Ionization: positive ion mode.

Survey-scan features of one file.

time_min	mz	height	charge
16.85	662.650	3.9e1	-
16.85	615.560	2.1e1	-
16.85	642.591	2.0e1	-
16.85	686.661	2.0e1	-
16.85	713.661	1.5e1	-
16.85	399.323	1.3e1	-
16.85	105.959	1.3e1	-
16.86	182.192	3.2e1	-
16.86	540.547	2.9e1	1
16.86	597.632	2.0e1	-
16.86	555.571	2.0e1	-
16.86	517.437	1.9e1	-
16.87	568.580	4.5e1	-
16.87	674.661	2.8e1	-
16.87	406.337	2.4e1	-
16.87	487.379	1.8e1	-
16.88	636.632	4.4e1	-
16.88	589.552	2.6e1	-
16.88	647.624	2.5e1	-
16.88	171.152	1.7e1	-
16.88	511.507	1.6e1	-
16.88	129.990	1.3e1	-
16.89	571.501	2.1e1	-
16.89	519.482	2.0e1	-
16.89	215.128	1.8e1	-
16.89	506.465	1.2e1	-
16.90	594.605	5.1e1	-
16.90	581.585	3.6e1	-
16.90	510.501	2.9e1	-
16.90	537.519	2.5e1	-
16.90	493.452	2.0e1	-
16.90	491.423	1.6e1	-
16.90	608.610	4.9e1	-
16.90	624.638	3.2e1	-
16.90	534.497	2.8e1	-
16.90	672.637	2.3e1	-
16.91	660.642	3.4e1	-
16.91	136.025	2.7e1	-
16.91	567.565	1.9e1	-
16.91	533.481	1.8e1	-
16.91	489.420	1.3e1	-
16.92	594.593	5.5e1	-
16.92	664.673	3.9e1	-
16.92	587.522	2.6e1	-
16.92	559.485	2.4e1	-
16.92	642.591	2.1e1	-
16.92	683.645	1.2e1	-
16.93	620.610	5.1e1	-
16.93	662.659	3.9e1	-
16.93	554.560	3.6e1	-
16.93	582.603	3.3e1	-
16.93	619.593	2.6e1	-
16.93	522.500	2.4e1	-
16.93	704.693	2.1e1	-
16.93	507.456	2.0e1	-
16.93	544.492	1.2e1	-
16.93	717.686	1.1e1	-
16.94	648.635	4.0e1	-
16.94	623.643	2.8e1	-
16.94	547.505	2.5e1	-
16.94	553.556	2.4e1	-
16.94	573.514	2.2e1	-
16.94	443.337	1.7e1	-
16.95	622.630	4.9e1	-
16.95	660.653	3.5e1	-
16.95	542.454	1.3e1	-
16.95	673.639	1.1e1	-
16.95	609.616	3.3e1	-
16.95	574.536	2.9e1	-
16.95	635.630	2.5e1	-
16.97	702.676	1.9e1	-
16.97	572.529	1.8e1	-
16.98	376.323	5.8e1	-
16.98	390.310	3.3e1	-
16.98	431.336	3.0e1	-
16.99	392.318	5.5e1	-
16.99	268.267	4.6e1	-
16.99	342.286	4.5e1	-
16.99	249.172	4.2e1	-
16.99	674.661	2.7e1	-
16.99	208.175	1.6e1	-
16.99	184.173	1.5e1	-
16.99	569.461	1.4e1	-
17.00	340.674	6.4e1	-
17.00	221.176	2.8e1	-
17.00	375.319	2.5e1	-
17.00	198.185	2.2e1	-
17.00	105.956	1.3e1	-
17.01	336.326	2.5e1	-
17.01	541.429	1.3e1	-
17.01	342.183	3.2e1	-
17.01	191.148	2.3e1	-
17.01	624.517	1.4e1	-
17.02	146.987	2.7e1	-
17.02	599.523	2.2e1	-
17.02	559.494	1.4e1	-
17.02	170.102	1.2e1	-
17.03	561.514	2.4e1	-
17.03	611.514	1.7e1	-
17.04	149.026	1.3e1	-
